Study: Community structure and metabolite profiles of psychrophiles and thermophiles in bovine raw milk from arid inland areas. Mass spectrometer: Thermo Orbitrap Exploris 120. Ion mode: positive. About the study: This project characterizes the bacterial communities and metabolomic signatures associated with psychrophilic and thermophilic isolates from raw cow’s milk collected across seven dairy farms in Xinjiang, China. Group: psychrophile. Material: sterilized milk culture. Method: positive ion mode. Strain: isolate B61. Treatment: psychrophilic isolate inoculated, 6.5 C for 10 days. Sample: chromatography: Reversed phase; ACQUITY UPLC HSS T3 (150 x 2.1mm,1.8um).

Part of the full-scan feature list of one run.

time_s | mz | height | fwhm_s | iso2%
345 | 679.564 | 5.9e4 | 2 | -
345 | 380.279 | 5.0e4 | 4 | -
345 | 263.082 | 4.7e4 | 3 | -
345 | 265.104 | 4.2e4 | 3 | -
345 | 297.168 | 3.1e5 | 2 | -
345 | 311.186 | 1.9e5 | 2 | -
345 | 344.316 | 1.8e5 | 5 | -
345 | 302.306 | 1.7e5 | 3 | -
345 | 317.136 | 1.5e5 | 4 | -
345 | 331.003 | 2.1e5 | 3 | -
345 | 517.903 | 1.6e5 | 8 | -
345 | 393.312 | 1.5e5 | 2 | -
345 | 251.000 | 1.2e5 | 4 | -
345 | 326.306 | 1.1e5 | 4 | -
345 | 252.998 | 8.1e4 | 3 | -
345 | 231.124 | 4.9e4 | 4 | -
345 | 307.189 | 4.5e4 | 4 | -
346 | 518.906 | 5.1e4 | 5 | -
346 | 452.153 | 2.6e5 | 3 | -
346 | 447.198 | 2.0e5 | 3 | -
346 | 475.229 | 1.3e5 | 2 | -
346 | 256.300 | 1.0e5 | 3 | -
346 | 371.328 | 4.4e4 | 2 | -
346 | 469.295 | 6.6e4 | 3 | -
346 | 238.157 | 4.6e4 | 1 | -
347 | 338.267 | 1.8e5 | 2 | -
347 | 219.138 | 1.4e5 | 3 | -
347 | 296.295 | 9.2e4 | 2 | -
347 | 167.107 | 9.8e4 | 3 | -
347 | 113.035 | 5.8e4 | 31 | -
347 | 407.332 | 5.2e4 | 18 | -
347 | 277.217 | 5.1e4 | 9 | -
347 | 286.311 | 4.1e5 | 3 | -
347 | 316.285 | 1.4e5 | 3 | -
347 | 298.274 | 1.1e5 | 3 | -
347 | 165.991 | 8.8e4 | 25 | -
347 | 418.390 | 6.1e4 | 2 | -
347 | 219.175 | 5.8e4 | 6 | -
347 | 427.212 | 5.5e4 | 5 | -
347 | 292.103 | 4.3e4 | 2 | -
348 | 374.363 | 2.6e5 | 3 | -
348 | 300.327 | 1.7e5 | 3 | -
348 | 392.843 | 5.4e4 | 4 | -
348 | 291.195 | 5.3e4 | 8 | -
348 | 780.552 | 4.8e4 | 4 | -
348 | 812.614 | 4.4e4 | 4 | -
348 | 796.571 | 2.8e5 | 2 | -
348 | 237.606 | 2.0e5 | 2 | -
348 | 407.302 | 1.2e5 | 3 | -
348 | 476.324 | 1.1e5 | 3 | -
348 | 181.086 | 8.4e4 | 4 | -
348 | 466.230 | 7.2e4 | 2 | -
348 | 361.236 | 6.9e4 | 7 | -
348 | 279.285 | 4.5e4 | 8 | -
348 | 563.185 | 3.4e5 | 3 | -
348 | 751.512 | 2.5e5 | 2 | -
348 | 414.216 | 1.9e5 | 3 | -
348 | 558.230 | 1.4e5 | 3 | -
348 | 236.107 | 1.1e5 | 2 | -
348 | 101.509 | 9.2e4 | 4 | -
348 | 449.349 | 8.3e4 | 2 | -
348 | 434.313 | 7.8e4 | 2 | -
348 | 257.620 | 7.1e4 | 2 | -
348 | 237.107 | 6.8e4 | 2 | -
348 | 158.992 | 4.7e4 | 10 | -
348 | 180.066 | 4.6e4 | 5 | -
348 | 499.340 | 4.4e4 | 2 | -
348 | 824.654 | 4.2e4 | 7 | -
348 | 387.193 | 2.5e5 | 2 | -
348 | 409.176 | 1.3e5 | 2 | -
348 | 358.332 | 1.1e5 | 5 | -
348 | 114.017 | 8.1e4 | 7 | -
348 | 437.312 | 6.0e4 | 2 | -
348 | 221.994 | 6.0e4 | 19 | -
348 | 184.486 | 5.8e4 | 5 | -
348 | 314.342 | 5.6e4 | 12 | -
348 | 541.203 | 5.1e4 | 2 | -
348 | 884.546 | 4.9e4 | 8 | -
348 | 141.994 | 4.7e4 | 5 | -
349 | 586.261 | 8.4e4 | 3 | -
349 | 259.154 | 8.3e4 | 2 | -
349 | 255.196 | 7.2e4 | 5 | -
349 | 238.107 | 4.5e4 | 2 | -
349 | 305.210 | 4.4e4 | 3 | -
349 | 524.372 | 4.3e4 | 8 | -
349 | 614.182 | 4.3e4 | 3 | -
349 | 302.121 | 1.9e5 | 2 | -
349 | 347.171 | 1.7e5 | 2 | -
349 | 657.274 | 1.5e5 | 2 | -
349 | 277.178 | 1.4e5 | 3 | -
349 | 369.153 | 6.6e4 | 2 | -
349 | 652.319 | 5.2e4 | 1 | -
349 | 536.802 | 4.6e4 | 2 | -
349 | 549.488 | 4.1e4 | 4 | -
349 | 761.222 | 4.1e4 | 3 | -
350 | 909.545 | 1.1e5 | 8 | -
350 | 237.185 | 6.0e4 | 6 | -
350 | 495.300 | 4.8e4 | 8 | -
350 | 118.086 | 4.2e5 | 4 | -
350 | 398.327 | 7.0e4 | 3 | -
350 | 145.986 | 4.5e4 | 8 | -
350 | 429.373 | 4.1e4 | 8 | -
350 | 261.181 | 6.3e4 | 2 | -
350 | 209.154 | 2.0e5 | 2 | -
350 | 430.353 | 5.4e4 | 3 | -
351 | 672.428 | 8.5e4 | 5 | -
351 | 686.411 | 5.8e4 | 2 | -
351 | 457.401 | 5.1e4 | 1 | -
351 | 700.500 | 8.3e4 | 10 | -
351 | 516.279 | 5.3e4 | 3 | -
351 | 185.997 | 4.8e4 | 2 | -
351 | 167.987 | 4.4e4 | 2 | -
351 | 172.170 | 4.1e4 | 3 | -
351 | 312.327 | 3.9e5 | 28 | -
351 | 135.080 | 2.6e5 | 1 | -
351 | 446.255 | 1.5e5 | 3 | -
351 | 235.069 | 7.4e4 | 2 | -
351 | 847.498 | 6.8e4 | 2 | -
351 | 476.265 | 6.5e4 | 2 | -
351 | 107.086 | 6.2e4 | 2 | -
351 | 820.534 | 5.1e4 | 2 | -
351 | 130.086 | 5.0e4 | 4 | -
351 | 531.274 | 4.5e4 | 1 | -
351 | 515.136 | 4.2e4 | 2 | -
352 | 281.139 | 4.3e5 | 3 | -
352 | 867.373 | 3.2e5 | 2 | 18
352 | 397.201 | 2.7e5 | 2 | -
352 | 458.254 | 2.3e5 | 2 | -
352 | 473.265 | 2.0e5 | 3 | -
352 | 119.083 | 2.0e5 | 3 | -
352 | 300.326 | 1.8e5 | 3 | -
352 | 165.076 | 1.3e5 | 2 | -
352 | 299.149 | 1.1e5 | 2 | -
352 | 236.568 | 1.0e5 | 2 | -
352 | 554.273 | 9.0e4 | 4 | -
352 | 372.348 | 8.5e4 | 3 | -
352 | 502.280 | 8.3e4 | 2 | -
352 | 483.249 | 7.8e4 | 2 | -
352 | 298.311 | 6.6e4 | 3 | -
352 | 359.241 | 5.4e4 | 13 | -
352 | 668.178 | 4.9e4 | 7 | -
352 | 780.551 | 4.8e4 | 2 | -
352 | 192.139 | 4.7e4 | 6 | -
352 | 185.989 | 4.1e4 | 13 | -
352 | 295.118 | 2.7e5 | 2 | -
352 | 515.276 | 1.5e5 | 3 | -
352 | 256.583 | 9.8e4 | 2 | -
352 | 330.929 | 8.9e4 | 3 | -
352 | 257.082 | 8.8e4 | 3 | -
352 | 488.301 | 6.6e4 | 4 | -
352 | 323.242 | 6.6e4 | 6 | -
352 | 518.136 | 6.3e4 | 2 | -
352 | 701.460 | 6.0e4 | 2 | -
352 | 236.069 | 5.0e4 | 2 | -
352 | 186.987 | 4.4e4 | 7 | -
352 | 614.485 | 4.3e4 | 3 | -
352 | 872.576 | 4.2e4 | 5 | -
352 | 374.327 | 1.3e5 | 2 | -
352 | 306.243 | 1.0e5 | 2 | -
352 | 390.358 | 8.1e4 | 2 | -
352 | 375.346 | 4.8e4 | 15 | -
352 | 503.312 | 4.7e4 | 1 | -
352 | 267.196 | 4.1e4 | 5 | -
352 | 766.523 | 1.9e5 | 2 | -
352 | 255.583 | 7.5e4 | 3 | -
352 | 388.379 | 6.3e4 | 3 | -
352 | 686.411 | 4.5e4 | 7 | -
353 | 558.366 | 1.4e5 | 3 | -
353 | 346.236 | 1.4e5 | 3 | -
353 | 580.347 | 1.4e5 | 3 | -
353 | 439.390 | 6.0e4 | 2 | -
353 | 383.304 | 5.9e4 | 2 | -
353 | 109.101 | 4.4e4 | 3 | -
353 | 374.363 | 4.3e5 | 3 | -
353 | 352.320 | 6.0e4 | 3 | -
353 | 396.346 | 5.1e4 | 2 | -
353 | 150.027 | 5.0e4 | 15 | -
353 | 195.138 | 4.5e4 | 5 | -
353 | 126.055 | 4.5e4 | 16 | -
353 | 422.312 | 3.0e5 | 2 | -
353 | 281.296 | 1.9e5 | 3 | -
353 | 297.243 | 1.0e5 | 9 | -
353 | 412.380 | 8.0e4 | 3 | -
353 | 452.278 | 5.1e4 | 3 | -
354 | 423.200 | 2.4e5 | 2 | -
354 | 279.213 | 8.6e4 | 3 | -
354 | 239.201 | 6.8e4 | 7 | -
354 | 383.615 | 6.0e4 | 5 | -
354 | 217.123 | 4.2e4 | 2 | -
354 | 400.380 | 4.1e4 | 2 | -
354 | 419.314 | 2.5e5 | 3 | -
354 | 292.227 | 8.9e4 | 3 | -
354 | 418.244 | 7.4e4 | 3 | -
354 | 701.512 | 6.3e4 | 4 | -
354 | 418.390 | 5.9e4 | 3 | -
354 | 600.507 | 5.5e4 | 2 | -
354 | 373.257 | 4.6e4 | 4 | -
354 | 285.299 | 4.5e4 | 4 | -
354 | 295.191 | 1.2e5 | 2 | -
354 | 315.121 | 7.7e4 | 3 | -
354 | 715.511 | 4.9e4 | 11 | -
354 | 337.236 | 4.7e4 | 5 | -
354 | 395.168 | 8.5e4 | 3 | -
354 | 345.356 | 6.4e4 | 5 | -
354 | 221.190 | 4.8e4 | 3 | -
355 | 318.192 | 2.6e5 | 5 | -
355 | 346.223 | 1.5e5 | 5 | -
355 | 374.342 | 1.4e5 | 23 | -
355 | 837.621 | 5.6e4 | 2 | -
355 | 265.269 | 4.5e4 | 2 | -
355 | 383.950 | 4.3e4 | 2 | -
355 | 307.189 | 4.1e4 | 3 | -
355 | 417.337 | 3.1e5 | 3 | -
355 | 113.060 | 1.8e5 | 5 | -
355 | 252.123 | 1.6e5 | 3 | -
355 | 301.165 | 1.4e5 | 4 | -
355 | 431.325 | 6.9e4 | 5 | -
355 | 579.390 | 5.9e4 | 3 | -
355 | 370.332 | 5.5e4 | 2 | -
355 | 352.252 | 4.6e4 | 2 | -
355 | 546.733 | 7.4e4 | 3 | -
355 | 251.201 | 5.1e4 | 11 | -
355 | 214.181 | 4.1e4 | 3 | -
356 | 113.035 | 5.2e4 | 8 | -
356 | 317.136 | 5.1e4 | 3 | -
356 | 267.196 | 4.9e4 | 6 | -
356 | 546.233 | 4.7e4 | 3 | -
356 | 183.175 | 4.7e4 | 3 | -
356 | 440.354 | 4.2e4 | 1 | -
356 | 140.068 | 1.6e5 | 17 | -
356 | 253.144 | 1.0e5 | 3 | -
356 | 191.180 | 7.3e4 | 5 | -
356 | 311.184 | 5.9e4 | 3 | -
356 | 394.135 | 4.3e4 | 7 | -
356 | 290.210 | 4.0e5 | 3 | -
356 | 114.017 | 6.0e4 | 4 | -
356 | 495.301 | 5.0e4 | 5 | -
357 | 268.228 | 3.1e5 | 3 | -
357 | 251.165 | 1.3e5 | 3 | -
357 | 751.620 | 3.8e5 | 3 | 13
357 | 577.202 | 9.0e4 | 3 | -
357 | 600.277 | 4.9e4 | 3 | -
357 | 255.232 | 4.5e4 | 2 | -
357 | 307.248 | 4.5e4 | 2 | -
357 | 286.275 | 4.5e4 | 4 | -
357 | 328.322 | 2.3e5 | 2 | -
357 | 572.246 | 7.1e4 | 3 | -
357 | 198.186 | 4.5e4 | 2 | -
357 | 313.238 | 4.3e4 | 2 | -
357 | 310.236 | 2.8e5 | 2 | -
357 | 303.134 | 2.3e5 | 2 | -
357 | 269.211 | 5.7e4 | 8 | -
357 | 748.622 | 4.4e4 | 8 | -
357 | 172.170 | 4.4e4 | 3 | -
357 | 390.337 | 4.1e4 | 6 | -
358 | 358.332 | 3.5e5 | 2 | -
358 | 389.233 | 3.5e5 | 3 | -
358 | 688.233 | 1.2e5 | 3 | -
358 | 340.322 | 9.0e4 | 3 | -
358 | 685.408 | 8.7e4 | 11 | -
358 | 711.309 | 5.7e4 | 2 | -
358 | 280.097 | 4.9e4 | 12 | -
358 | 143.034 | 4.1e4 | 4 | -
358 | 356.353 | 3.1e5 | 3 | -
358 | 411.215 | 2.0e5 | 3 | -
358 | 743.310 | 1.2e5 | 2 | -
358 | 112.520 | 1.0e5 | 3 | -
358 | 724.441 | 8.5e4 | 2 | -
358 | 683.278 | 6.4e4 | 3 | -
358 | 150.027 | 4.4e4 | 6 | -
358 | 772.586 | 4.2e4 | 5 | -
358 | 209.190 | 1.8e5 | 4 | -
358 | 191.143 | 1.2e5 | 3 | -
358 | 354.262 | 8.7e4 | 3 | -
358 | 397.201 | 7.9e4 | 3 | -
358 | 250.217 | 6.3e4 | 4 | -
358 | 332.280 | 6.2e4 | 2 | -
358 | 329.230 | 6.1e4 | 3 | -
358 | 295.118 | 5.7e4 | 3 | -
358 | 738.355 | 5.1e4 | 2 | -
358 | 289.294 | 4.5e4 | 10 | -
358 | 279.285 | 4.2e4 | 6 | -
358 | 274.093 | 4.2e4 | 2 | -
359 | 439.200 | 2.4e5 | 3 | -
359 | 119.086 | 1.4e5 | 2 | -
359 | 281.139 | 1.2e5 | 2 | -
359 | 392.843 | 7.3e4 | 10 | -
359 | 462.276 | 6.0e4 | 2 | -
359 | 400.379 | 6.0e4 | 3 | -
359 | 352.322 | 8.0e4 | 6 | -
359 | 135.081 | 6.5e4 | 3 | -
359 | 315.196 | 5.4e4 | 12 | -
359 | 553.511 | 4.6e4 | 12 | -
359 | 929.468 | 5.3e4 | 1 | -
359 | 231.124 | 4.9e4 | 8 | -
359 | 488.302 | 4.8e4 | 3 | -
359 | 421.257 | 4.7e4 | 1 | -
359 | 392.314 | 4.5e4 | 3 | -
359 | 344.353 | 2.3e5 | 3 | -
359 | 243.113 | 1.7e5 | 3 | -
359 | 186.185 | 1.4e5 | 3 | -
359 | 410.325 | 8.9e4 | 3 | -
359 | 176.972 | 5.3e4 | 5 | -
359 | 236.159 | 4.6e4 | 1 | -
359 | 105.034 | 4.3e4 | 2 | -
360 | 388.343 | 1.8e5 | 3 | -
360 | 234.162 | 1.4e5 | 3 | -
360 | 290.285 | 8.2e4 | 3 | -
360 | 452.278 | 6.9e4 | 4 | -
360 | 510.308 | 6.1e4 | 2 | -
360 | 771.516 | 4.8e4 | 6 | -
360 | 235.133 | 2.3e5 | 3 | -
360 | 257.115 | 1.6e5 | 4 | -
360 | 795.646 | 6.4e4 | 4 | -
360 | 401.346 | 4.6e4 | 6 | -
360 | 448.335 | 1.1e5 | 4 | -
360 | 282.316 | 5.8e4 | 2 | -
360 | 292.226 | 5.5e4 | 12 | -
360 | 456.354 | 4.2e4 | 1 | -
361 | 426.322 | 2.2e5 | 3 | -
361 | 398.327 | 1.8e5 | 3 | -
361 | 197.154 | 4.9e4 | 4 | -
361 | 429.373 | 4.2e4 | 7 | -
361 | 285.205 | 6.1e4 | 2 | -
361 | 269.165 | 6.0e4 | 2 | -
361 | 330.501 | 6.0e4 | 1 | -
361 | 334.311 | 5.6e4 | 4 | -
361 | 372.311 | 4.9e4 | 2 | -
361 | 183.175 | 4.7e4 | 2 | -
361 | 402.359 | 2.9e5 | 3 | -
361 | 344.280 | 1.3e5 | 3 | -
361 | 355.070 | 9.5e4 | 3 | -
361 | 715.476 | 5.8e4 | 2 | -
361 | 330.250 | 5.2e4 | 3 | -
361 | 219.175 | 1.7e5 | 3 | -
361 | 737.458 | 1.4e5 | 3 | -
361 | 268.300 | 1.1e5 | 3 | -
361 | 278.248 | 7.5e4 | 3 | -
361 | 126.055 | 5.2e4 | 4 | -
361 | 270.243 | 5.0e4 | 6 | -
362 | 283.146 | 7.9e4 | 2 | -
362 | 328.358 | 7.4e4 | 2 | -
362 | 259.167 | 6.3e4 | 3 | -
362 | 307.225 | 6.1e4 | 5 | -
362 | 518.377 | 5.0e4 | 11 | -
362 | 320.259 | 1.1e5 | 2 | -
362 | 300.290 | 8.3e4 | 4 | -
362 | 722.481 | 5.6e4 | 5 | -
362 | 785.589 | 5.0e4 | 9 | -
362 | 345.356 | 4.5e4 | 2 | -
362 | 774.600 | 4.3e4 | 5 | -
362 | 432.239 | 1.8e5 | 3 | -
362 | 712.235 | 4.8e4 | 11 | -
363 | 614.182 | 5.6e4 | 14 | -
363 | 383.205 | 4.5e4 | 1 | -
363 | 197.118 | 4.1e4 | 3 | -
363 | 354.803 | 2.1e5 | 3 | -
363 | 749.523 | 1.1e5 | 3 | -
363 | 111.117 | 1.1e5 | 3 | -
363 | 314.342 | 6.9e4 | 5 | -
363 | 669.176 | 4.8e4 | 6 | -
363 | 201.973 | 4.5e4 | 6 | -
363 | 129.128 | 1.7e5 | 3 | -
363 | 594.363 | 1.6e5 | 2 | -
363 | 572.382 | 1.3e5 | 3 | -
363 | 341.158 | 1.1e5 | 3 | -
363 | 708.396 | 1.0e5 | 18 | -
363 | 342.337 | 7.6e4 | 5 | -
363 | 405.264 | 6.4e4 | 13 | -
363 | 740.522 | 5.9e4 | 14 | -
363 | 265.180 | 5.4e4 | 3 | -
363 | 526.293 | 5.1e4 | 5 | -
363 | 395.332 | 4.8e4 | 4 | -
363 | 244.227 | 1.9e5 | 3 | -
363 | 757.558 | 4.5e4 | 2 | -
363 | 815.641 | 4.2e4 | 4 | -
364 | 258.279 | 9.4e4 | 11 | -
364 | 411.363 | 7.6e4 | 14 | -
364 | 383.330 | 4.6e4 | 2 | -
364 | 440.278 | 4.5e4 | 3 | -
364 | 354.301 | 4.5e5 | 3 | -
364 | 324.252 | 6.7e4 | 6 | -
364 | 855.500 | 4.1e4 | 3 | -
364 | 303.273 | 6.9e4 | 4 | -
364 | 337.236 | 6.3e4 | 7 | -
364 | 226.952 | 5.5e4 | 7 | -
364 | 332.096 | 5.4e4 | 4 | -
364 | 265.217 | 5.4e4 | 4 | -
364 | 203.143 | 4.7e4 | 2 | -
364 | 198.186 | 4.5e4 | 2 | -
364 | 304.300 | 4.1e4 | 6 | -
365 | 191.180 | 6.9e4 | 6 | -
365 | 267.196 | 4.9e4 | 3 | -
365 | 315.121 | 1.2e5 | 3 | -
365 | 112.520 | 8.5e4 | 8 | -
365 | 482.406 | 6.3e4 | 14 | -
365 | 401.346 | 4.5e4 | 4 | -
365 | 143.034 | 4.4e4 | 4 | -
365 | 197.154 | 4.1e4 | 4 | -
365 | 352.358 | 4.1e4 | 4 | -
